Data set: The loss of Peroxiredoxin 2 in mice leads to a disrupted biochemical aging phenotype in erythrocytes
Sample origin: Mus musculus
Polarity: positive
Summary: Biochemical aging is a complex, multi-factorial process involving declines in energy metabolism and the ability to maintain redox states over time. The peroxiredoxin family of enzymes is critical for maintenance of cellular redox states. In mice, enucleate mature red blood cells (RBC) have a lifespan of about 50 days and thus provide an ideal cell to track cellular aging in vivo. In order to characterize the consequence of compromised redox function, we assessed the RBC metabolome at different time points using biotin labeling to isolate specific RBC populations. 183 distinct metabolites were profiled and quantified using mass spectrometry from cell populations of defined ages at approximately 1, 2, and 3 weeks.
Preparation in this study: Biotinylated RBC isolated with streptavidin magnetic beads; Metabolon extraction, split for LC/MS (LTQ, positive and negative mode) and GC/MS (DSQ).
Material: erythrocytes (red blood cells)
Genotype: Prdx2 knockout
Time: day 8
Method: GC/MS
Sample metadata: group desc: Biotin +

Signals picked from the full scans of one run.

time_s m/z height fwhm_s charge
528 141.5 2.2e5 1 -
528 115.0 1.1e5 2 -
528 204.1 8.8e4 2 -
528 100.1 8.1e4 1 -
528 140.7 6.4e4 2 -
528 76.0 6.0e4 3 -
528 69.1 9.3e4 3 -
528 221.1 6.0e4 3 -
529 96.1 9.5e4 2 -
529 131.2 6.6e4 3 -
529 84.0 6.5e4 1 -
529 191.1 5.8e4 2 -
529 156.0 1.4e5 1 -
529 244.7 1.3e5 1 -
529 133.1 1.0e5 3 -
529 348.2 7.5e4 1 -
530 230.2 1.4e5 1 -
530 245.4 1.0e5 2 -
530 209.1 9.6e4 1 -
530 149.1 9.1e4 2 1
530 218.2 8.4e4 1 -
530 56.2 7.1e4 2 -
530 84.4 6.0e4 2 -
530 281.2 1.1e5 4 -
531 189.2 6.9e4 1 -
532 257.2 7.1e4 1 -
532 241.1 5.7e4 2 -
532 206.1 7.4e4 4 -
532 188.2 1.1e5 1 -
532 148.2 9.1e4 2 -
532 189.1 7.5e4 1 -
533 209.2 1.0e5 2 -
533 74.7 1.3e5 1 -
534 221.1 6.0e4 3 -
534 192.3 5.9e4 2 -
535 72.1 7.9e4 4 -
535 146.3 6.3e4 2 -
536 133.1 7.3e4 3 -
536 76.1 5.7e4 2 -
536 299.2 5.9e4 2 -
